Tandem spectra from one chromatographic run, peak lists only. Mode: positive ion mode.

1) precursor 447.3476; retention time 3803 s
strong (>30%): 289.0762 141.0655
medium (5-30%): 307.1717 85.1031 99.1102 149.0375
weak (<5%): 431.1251

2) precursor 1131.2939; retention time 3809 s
strong (>30%): 355.0340 371.1343 429.0620 445.1007 340.9611 447.1564 446.1183 355.9983 372.1481 430.1151 431.1412 357.0915 266.9862 281.1263

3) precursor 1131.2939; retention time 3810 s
strong (>30%): 355.0873 371.0923 445.1438 341.0372 356.0489 446.0907 429.0931 372.1405 267.0512
medium (5-30%): 280.9902 430.0700 324.9464 520.1318 519.1667

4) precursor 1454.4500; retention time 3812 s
strong (>30%): 1394.2697 877.4447 720.6830 1222.0924 1436.3149 853.6758
medium (5-30%): 832.6138 1424.4551 626.3271

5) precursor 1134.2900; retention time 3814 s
strong (>30%): 355.0475 371.1483 447.1113 357.0448 372.0840 373.1332 446.1450 431.0829 356.1913 445.0983 343.0537 430.1591 341.0063 429.0418

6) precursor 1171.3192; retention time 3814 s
strong (>30%): 1154.3647 1112.7249 837.4819 835.8538 1069.2911 1126.7708 958.2889
medium (5-30%): 1097.6786 1109.0341 415.1333 1127.9164 674.6997 889.7891 503.3533

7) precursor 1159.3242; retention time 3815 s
strong (>30%): 355.1229 1140.9537 356.0938 445.1864 446.1793 1142.0040 429.1339 371.1069 996.8358 997.8521 341.0953 430.1623
medium (5-30%): 1124.2222 372.1772

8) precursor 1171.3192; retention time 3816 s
strong (>30%): 1125.8431 1153.2325 1126.9736 836.7339
medium (5-30%): 1110.9924 1154.1257 1111.9696 1136.0771 952.9099 563.4484 849.9432 856.7894 770.7197 1051.7606

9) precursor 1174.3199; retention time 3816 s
strong (>30%): 1114.2397 1156.0889 1092.8408 1114.9503 821.8326 503.1084 1042.0009 839.1793 1129.9412 984.6147 780.8198 525.4376 1110.9469 630.6353

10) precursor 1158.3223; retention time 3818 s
strong (>30%): 355.1110 445.1420 371.1654 429.1745 503.1395 281.0584 341.0456 1139.9720 519.2047 325.1282 835.8440 1097.9202
medium (5-30%): 996.8699 1025.2035

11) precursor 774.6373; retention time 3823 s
strong (>30%): 183.9709 633.5930
medium (5-30%): 731.5424 756.6500 650.5775 390.2098
weak (<5%): 184.7750 651.5671 755.6910 385.2393

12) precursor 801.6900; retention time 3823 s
strong (>30%): 183.9770 783.7279
medium (5-30%): 545.4573 660.6392 578.5691 544.4275 519.4014 537.4283 577.6649 536.4078 518.4154 563.4632 562.4830 573.5435

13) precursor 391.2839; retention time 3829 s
strong (>30%): 148.9789 279.1280 113.0783
medium (5-30%): 260.9811 166.9713 71.0946 373.2774
weak (<5%): 374.2679 279.8933

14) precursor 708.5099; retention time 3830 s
strong (>30%): 495.2655 551.3275
medium (5-30%): 439.2026 607.3900 184.0731
weak (<5%): 383.1406 185.0773

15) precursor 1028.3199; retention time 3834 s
strong (>30%): 237.0788
medium (5-30%): 238.0795 239.0751 311.0997 163.0603 223.0619
weak (<5%): 280.2538 313.0944 225.0408 221.0799 256.1566 537.9661 264.0161 973.6720

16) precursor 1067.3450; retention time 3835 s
strong (>30%): 1011.5889
medium (5-30%): 1049.9312 757.5494 955.6329 635.5652 1007.9932 1008.8110 1049.1708 1007.1803 758.5724 430.3421 432.3323 785.6547 809.7479

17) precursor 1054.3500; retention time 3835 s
strong (>30%): 978.3405 1038.1895 1037.0173
medium (5-30%): 995.6616 429.1685 1019.9026 402.3673 765.9388 685.6130 997.2670 914.9979 835.9302 1012.7166 953.9236

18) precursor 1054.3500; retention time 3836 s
strong (>30%): 977.3993 1035.9094 355.1086 403.2519 976.5421 1036.6403
medium (5-30%): 995.8907 994.1392 402.2988 281.0345 995.1913 428.9905 1006.2198 1010.0259

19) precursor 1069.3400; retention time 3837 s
strong (>30%): 1013.7128 1052.0818 1050.8333 1009.7043 1012.9324 995.7163
medium (5-30%): 882.6611 756.7888 458.5347 823.5951 786.9254 415.4975 446.3934 443.3406

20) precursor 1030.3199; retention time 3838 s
strong (>30%): 237.0788 239.0756 238.0793
medium (5-30%): 240.0765
weak (<5%): 763.2940 949.0667 352.6599 479.8641 108.9774 832.9512 507.0180 264.1158 225.0552 486.5251

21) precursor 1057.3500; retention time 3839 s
strong (>30%): 649.6660 980.3538 1039.0785 998.2573 651.7471 1040.0149 650.6536 835.8004 979.4340
medium (5-30%): 429.1169 972.7220 837.6516 445.3761 869.9988

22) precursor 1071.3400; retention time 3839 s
strong (>30%): 446.2067 445.1451 1053.8754 371.1952 1052.9973 355.0391 1015.6517 788.8643 281.0469
medium (5-30%): 429.1406 1007.4004 1011.0468 991.0000 881.0680

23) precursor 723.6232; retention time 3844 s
strong (>30%): 599.6704 706.6448 625.6760 705.6445
medium (5-30%): 678.5934 667.6206 660.7803 664.5527 608.6964 591.4342 600.6747 606.6482 691.5858 680.6384

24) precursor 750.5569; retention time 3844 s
strong (>30%): 705.4999 579.3594 184.0731
medium (5-30%): 626.5834 453.2188 185.0769
weak (<5%): 327.0777 186.0774 146.9816

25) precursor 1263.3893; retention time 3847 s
strong (>30%): 429.1826 355.1533 1201.3271 503.2218 1187.3584 356.1566 505.2344 430.1212 357.3337 281.0596
medium (5-30%): 1202.2468 341.9906 431.1480 817.3434

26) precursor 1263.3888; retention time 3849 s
strong (>30%): 1186.2827 355.1819 429.1396 504.1573 1200.4390 503.1723 281.1235 266.9974 356.0363
medium (5-30%): 430.0880 342.0331 324.9207 864.7030 577.8199

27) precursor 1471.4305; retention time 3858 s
strong (>30%): 873.5695 599.4879
medium (5-30%): 1415.9205 602.6113 852.3685 429.1272 1416.9509 880.6370 855.6917 739.4569 339.4038
weak (<5%): 853.7706

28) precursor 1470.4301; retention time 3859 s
strong (>30%): 869.5609 879.5820 871.2758 877.5250 575.5621 896.5549 842.5354 1452.1544
medium (5-30%): 853.5409 895.5681 1268.0181 897.5601 873.5549 1440.6534

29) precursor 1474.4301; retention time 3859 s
strong (>30%): 875.6260 873.5118 599.5827
medium (5-30%): 874.5211 601.4989 602.1693 600.6428 876.4592 1305.4375 1417.9205 872.7865 623.4050
weak (<5%): 1211.1005 855.1775

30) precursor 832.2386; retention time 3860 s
strong (>30%): 355.0695 299.0616 221.0840 149.0447 281.0510
medium (5-30%): 285.0094 359.0281 415.0363 239.0945 225.0427 341.0177 344.9759 400.9839 167.0553

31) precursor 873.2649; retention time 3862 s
strong (>30%): 813.6836 814.6511 854.9205 599.7080 855.7273 812.6227
medium (5-30%): 731.7361 687.8079 577.7019 688.6801 827.8328 732.6702 617.5842 829.6792

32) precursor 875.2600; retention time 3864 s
strong (>30%): 733.6576 831.6445 734.7052 832.6962
medium (5-30%): 751.7551 735.4833 814.8730
weak (<5%): 601.6282 690.7682 573.8505 385.3416 756.7833 577.5812 815.9655

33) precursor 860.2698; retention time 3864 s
strong (>30%): 801.6804 841.7955 674.5847 772.5026 355.1127 800.8347 842.8739 675.5537 773.5780 799.8544
medium (5-30%): 603.5444 823.8687 816.7153 577.2903

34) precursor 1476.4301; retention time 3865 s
strong (>30%): 875.5598 876.5854 874.6090 600.6942 873.6101 877.5017
medium (5-30%): 601.6380 602.5884 599.6670 603.6543 856.4708 849.5762 857.4866
weak (<5%): 574.6542

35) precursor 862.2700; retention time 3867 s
strong (>30%): 802.7010 803.7322 775.6519 677.6532
medium (5-30%): 817.6211 843.8082 563.6400 844.9368 589.5754 816.6608 774.6357 616.5746 208.0303 655.6351

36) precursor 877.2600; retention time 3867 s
strong (>30%): 736.7043 735.6385 833.7296
medium (5-30%): 859.7244 834.6274 831.6390 842.7609 817.9679 595.6368 575.5874 818.6857 816.7970 800.5944 841.7306

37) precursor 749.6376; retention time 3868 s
strong (>30%): 183.9778 749.6422
medium (5-30%): 364.2106 185.0163 365.2333 626.6431 731.5889 608.7161 386.2689 385.2794
weak (<5%): 625.5999 651.5591 606.6616 732.6906

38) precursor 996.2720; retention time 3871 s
strong (>30%): 237.0317
medium (5-30%): 355.0461 311.1424 429.1181 459.1501 371.1673 445.1376 607.2264 341.0369 281.0744 385.0748 978.0391 681.3132 533.1871

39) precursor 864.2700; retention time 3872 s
strong (>30%): 805.6121
medium (5-30%): 681.6882 804.6211 590.6046 818.9739 563.5076 801.8070 800.7754 577.5264 846.3120 564.5829 549.6096 782.8165 679.6642

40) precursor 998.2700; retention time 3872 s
strong (>30%): 237.0787
medium (5-30%): 238.0790 239.0757 223.0635 311.0971
weak (<5%): 505.4399 807.7449 552.2332 780.9500 820.2744 231.8531 591.4530 395.0283 254.8293

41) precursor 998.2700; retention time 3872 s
strong (>30%): 237.0062 238.0155
medium (5-30%): 239.0981 835.7086 836.6812 355.2049 356.1106 311.0089 980.0320 281.0070 609.1759 372.1563 683.2748 385.1394

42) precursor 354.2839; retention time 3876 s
strong (>30%): 103.0581 175.0443 337.2217
medium (5-30%): 266.9879 336.3798
weak (<5%): 309.2036

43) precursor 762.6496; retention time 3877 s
strong (>30%): 183.9976 663.4646
medium (5-30%): 621.6403 577.6217
weak (<5%): 717.7034 184.9373 744.7562 607.3741 745.6478 638.6180

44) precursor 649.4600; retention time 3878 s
strong (>30%): 649.4646
medium (5-30%): 442.2950 443.2983
weak (<5%): 441.2914 348.1806 593.4022 592.3987 347.1771 349.1832 386.2326 147.1168 404.2430 385.2292 189.1636

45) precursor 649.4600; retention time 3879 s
strong (>30%): 442.3775 441.4113 592.5099
medium (5-30%): 443.3372 593.4940 386.3036 385.3042 348.2429
weak (<5%): 347.2668 591.5409 536.4698

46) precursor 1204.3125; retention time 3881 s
strong (>30%): 355.1157 1187.3657 445.1576 325.0779 429.0536 251.0133 281.1018
medium (5-30%): 1087.8323 1189.4830 356.1719 444.4244 1020.0947 600.3681 395.2842

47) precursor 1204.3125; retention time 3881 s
strong (>30%): 355.1950 429.0964 341.1003 371.1151 445.1581
medium (5-30%): 519.3777 266.9990 1143.9568 985.1699 325.0204 745.8191 502.9983 355.9637 371.7899

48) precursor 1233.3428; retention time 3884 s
strong (>30%): 519.2930 1215.7493 1058.9211 927.9541 937.9606 896.5386 1087.2035 590.5922 916.6266 850.6716 1176.4021 885.7439 757.9171 564.8427

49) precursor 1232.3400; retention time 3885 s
strong (>30%): 1214.2028 371.1281 1215.0010 1001.3461 1058.3148 896.7990 1200.9088 355.1768
medium (5-30%): 1188.3251 1172.1771 1078.1016 1026.0751 941.8040 877.9103

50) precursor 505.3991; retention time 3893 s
strong (>30%): 487.4007 460.3392
medium (5-30%): 445.3861 283.1780 447.2555 488.5039 281.2189 417.4653 342.8224 375.3569 431.4391 446.3698 442.1430 449.5164

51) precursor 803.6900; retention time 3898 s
strong (>30%): 183.9926 662.6799
medium (5-30%): 785.7335 184.9626 547.5233 747.2760 760.5833 549.6263 784.7643 185.9948
weak (<5%): 748.3138 759.6193 661.7268 744.6886

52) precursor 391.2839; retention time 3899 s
strong (>30%): 279.0922 148.9370 113.0720
medium (5-30%): 261.0145 166.9566 373.2401
weak (<5%): 259.9707 374.2182 233.0795

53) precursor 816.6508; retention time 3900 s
strong (>30%): 183.9869
medium (5-30%): 184.9717 561.5142 676.6720 799.8865
weak (<5%): 757.4747 758.6149 632.6451 798.8684 185.9874

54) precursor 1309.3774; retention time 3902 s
strong (>30%): 1261.2637
medium (5-30%): 1275.4803 1253.2334 1260.2990 1274.4136 429.0457 1250.8289 503.2553 1163.8123 1151.2157 1089.1448 1195.2214 784.6211 931.6562

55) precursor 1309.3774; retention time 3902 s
strong (>30%): 1260.4351 1291.2262
medium (5-30%): 354.9868 1274.4690 657.6744 1121.7600 932.8508 1278.9102 1292.1125 446.0459 774.3295 341.0775 1070.1506 1053.9078

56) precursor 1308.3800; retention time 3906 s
strong (>30%): 1259.4786 1258.7375
medium (5-30%): 429.0535 503.2439 1273.3785 1290.5283 355.0662 280.9771 1257.7643 371.0262 340.1694 1150.2902 1276.3513 619.6321

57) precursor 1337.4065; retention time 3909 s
strong (>30%): 429.1243 355.0067 503.1475 1274.2876 504.0904 430.1733 1263.8937
medium (5-30%): 1259.8590 281.0049 830.5002 1260.4897 578.2012 1276.2689 342.1669

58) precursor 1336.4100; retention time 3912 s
strong (>30%): 429.1595 355.1683 503.1065 1259.4067 1273.4086
medium (5-30%): 577.2391 415.0566 1258.4824 371.1423 281.1372 1257.0054 445.3444 325.0542 295.1988

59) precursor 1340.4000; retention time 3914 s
strong (>30%): 1263.4298 1277.5496 355.0448 1276.6719 431.3827 502.6649 281.0309 446.1714 430.0441 504.0389 899.9553
medium (5-30%): 1199.1282 356.0297 416.3104

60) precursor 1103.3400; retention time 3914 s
strong (>30%): 237.0790
medium (5-30%): 238.0794 239.0755 223.0630
weak (<5%): 163.0607 225.0450 562.7537 240.0803 329.0449 998.9873 814.6282 299.0551 326.8192 1048.5931

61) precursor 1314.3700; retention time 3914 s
strong (>30%): 1297.8479 1299.2384
medium (5-30%): 971.6678 456.1133 157.9088 762.6711 484.0000 1172.1001 1177.4867 484.2119 135.1263 1258.5706 448.1541 822.7205

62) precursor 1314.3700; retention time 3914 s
strong (>30%): 1265.3680 1264.2771
medium (5-30%): 1279.4277 1297.1711

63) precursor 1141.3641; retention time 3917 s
strong (>30%): 1124.0627 1125.0234 1082.0228 1026.1833
medium (5-30%): 1056.2170 1094.0698 885.2247 1084.2274 1055.0840 545.4753 995.9080 360.2615 785.6541 1082.8798

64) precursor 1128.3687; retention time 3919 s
strong (>30%): 1084.7865
medium (5-30%): 1083.7487 1052.3479 1111.0890
weak (<5%): 1112.0065 1066.0275 1069.0564 967.0393 956.1005 1093.1694 867.8217 354.9295 799.9786 1071.4279

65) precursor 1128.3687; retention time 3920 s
strong (>30%): 1083.7294
medium (5-30%): 1051.2721 1110.1726 1068.2124 1111.1205 1011.1161 429.1144 1065.2157 1085.6753 869.8999 355.1193 503.1651 1071.7531 1048.2798

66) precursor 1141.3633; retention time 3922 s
strong (>30%): 1123.0413 1124.0404
medium (5-30%): 1082.1565 1079.1019 1083.1858 1124.9203 825.8289 1081.1973 905.5673 996.3373 558.3813 1084.0275 1028.0155 984.0302

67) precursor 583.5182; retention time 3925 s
strong (>30%): 285.1948 267.1960 327.2827 565.5691 523.5333
medium (5-30%): 566.5095 520.2704 525.4574 527.2644 538.5022 337.2151 284.3400 467.0015 175.2067

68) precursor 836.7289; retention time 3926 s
strong (>30%): 653.6033 652.5991 777.5959
medium (5-30%): 146.9817 184.0730 776.5906 563.4665 549.4861
weak (<5%): 207.9977 565.4822 591.4984 95.0856 109.1010 613.6116

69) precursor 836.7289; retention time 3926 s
strong (>30%): 776.6761 777.6444 563.5127
medium (5-30%): 651.5989 591.5630 565.5381 549.5509 819.7281 537.5125 523.5460
weak (<5%): 778.6488 652.6621 653.6598 577.6422

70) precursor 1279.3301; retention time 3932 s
strong (>30%): 429.2188 445.1961 355.1300 447.1566 371.1592 341.1489 521.3217 430.1404 343.0593 372.1204 502.8896 444.2756 1027.6573 839.7251

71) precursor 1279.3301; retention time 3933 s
strong (>30%): 355.1482 445.2073 356.1134 1261.2363 446.2502
medium (5-30%): 324.9810 1262.0977 281.1385 372.1390 578.0777 341.1253 327.0522 503.2141 429.2033

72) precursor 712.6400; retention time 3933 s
strong (>30%): 579.5704 439.3723 438.3741 551.5288 695.6663 437.3794 412.3601
medium (5-30%): 578.5953 550.5364 413.3373 440.3755 441.3923 411.3514 467.3909

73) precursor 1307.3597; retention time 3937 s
strong (>30%): 1247.1003 1289.0620 446.1469 445.1425 899.2629 354.8597 371.0543 371.9925 429.2636 341.1125 503.1447 1251.1091 1162.1516 266.9900

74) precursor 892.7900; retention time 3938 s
strong (>30%): 829.7754 573.5410 575.5782
medium (5-30%): 577.5626 874.8665 549.5765 551.6349 547.5419 811.8143 591.5778 590.5806
weak (<5%): 603.6086 593.5460 847.7770

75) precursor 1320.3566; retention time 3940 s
strong (>30%): 1303.0593 1229.3988 841.9861 1302.2581 907.0985 1249.8851 1069.9967 1034.1068 691.2997 1049.2334 1282.0099 1278.4984 1121.1823 823.8677

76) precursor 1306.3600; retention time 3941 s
strong (>30%): 341.0800 1246.2822 1250.1377 429.0939 445.2520 1000.2377 1277.7997 723.6501 371.1387 1288.3008
medium (5-30%): 355.2493 1289.1080 1100.9757 1032.3604

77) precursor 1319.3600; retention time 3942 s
strong (>30%): 1301.2910 1254.2810 1259.6184 1262.4004 1301.9503 1291.5488 837.8131 725.2393 1063.8439 818.6375 1099.1243 1260.4761
medium (5-30%): 1222.0415 1257.3490

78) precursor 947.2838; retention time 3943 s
strong (>30%): 883.9257 929.8977 601.4954 929.0004 603.5599
medium (5-30%): 602.5763 815.6340 785.6385 887.7599 760.5391 835.6396 882.8889 650.5431 564.5549

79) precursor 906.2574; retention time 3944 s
strong (>30%): 355.0695 359.0281 221.0840 341.0177 149.0447 299.0615 225.0426 281.0509 285.0094 429.0881
medium (5-30%): 239.0945 415.0362 400.9837 167.0552

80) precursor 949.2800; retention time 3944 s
strong (>30%): 931.7852 864.8129 809.6134 891.9174 886.0927
medium (5-30%): 305.9975 932.7684 781.6973 549.6741 714.1859 878.1777 835.1119 683.6951 889.9225

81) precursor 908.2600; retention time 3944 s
strong (>30%): 355.0695 359.0282 221.0841 149.0447 341.0175 357.0673 225.0426 299.0615 356.0702 361.0260 281.0512 239.0945 285.0092 360.0285

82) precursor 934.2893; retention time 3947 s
strong (>30%): 429.1614 916.7782 871.0072 775.7466 889.0443 575.6616 605.7769 915.8617 605.0472
medium (5-30%): 580.4703 890.6069 852.8883 651.5891 603.5592

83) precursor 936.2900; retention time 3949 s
strong (>30%): 918.8334 355.1595 917.9038 818.7964 606.6941 394.1728
medium (5-30%): 833.7880 429.1022 893.7604 899.8092 697.7578 551.5579 615.5912 579.1229

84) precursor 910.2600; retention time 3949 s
strong (>30%): 357.0672 149.0447 221.0838 361.0257 355.0692 359.0291 356.0701 343.0153 360.0283 225.0425 341.0176 301.0580 299.0612 281.0509

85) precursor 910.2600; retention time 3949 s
strong (>30%): 431.1058 432.1141 430.1389 357.0803 429.1305 433.1172
medium (5-30%): 355.0960 343.0205 356.1124 358.0807 341.0241 893.2725 359.1710 342.1074

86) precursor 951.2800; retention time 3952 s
strong (>30%): 867.7665 619.6965 808.8690 933.6921 805.5670 545.8528 832.7369 715.7126 780.7274 909.1470 503.2225 907.8872 887.8969 893.8239

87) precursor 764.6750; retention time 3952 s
strong (>30%): 184.0730
medium (5-30%): 640.5998 185.0766 186.0770 146.9815 466.3978 493.4175 388.9965
weak (<5%): 467.3875 95.0855 465.3845 103.1301 382.3973 464.3974

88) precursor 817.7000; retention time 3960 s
strong (>30%): 184.0073
medium (5-30%): 184.9914 799.7454 798.7932
weak (<5%): 185.9626

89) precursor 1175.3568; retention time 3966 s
strong (>30%): 237.0789 238.0794
medium (5-30%): 239.0757 223.0636 163.0602
weak (<5%): 311.0981 225.0439 281.0511 312.0975 224.0646

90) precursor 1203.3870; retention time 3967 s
strong (>30%): 1127.3573 1186.5417 1153.4722 1172.9969 1145.9563 1008.7469
medium (5-30%): 1029.9453 1158.2026 903.6074 891.9607 1063.9839 801.4380 1123.0828 962.5646

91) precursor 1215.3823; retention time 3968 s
strong (>30%): 1198.2070 601.1321 592.5225 838.4817 1186.2131 883.7346 1200.5649 1084.0446 924.6223 1000.9080 1021.9735 852.6849 491.0511 1156.2949

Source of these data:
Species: Mus musculus
Acquired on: LTQ Orbitrap Velos
Preparation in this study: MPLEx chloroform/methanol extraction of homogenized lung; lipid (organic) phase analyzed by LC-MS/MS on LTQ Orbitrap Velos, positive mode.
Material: lung
Time: 1 days
Treatment: mock infection (PBS)
Method: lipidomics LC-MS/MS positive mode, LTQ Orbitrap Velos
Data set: Mouse lung lipidome response to a wild type infectious clone of H7N9 Influenza virus and mutants
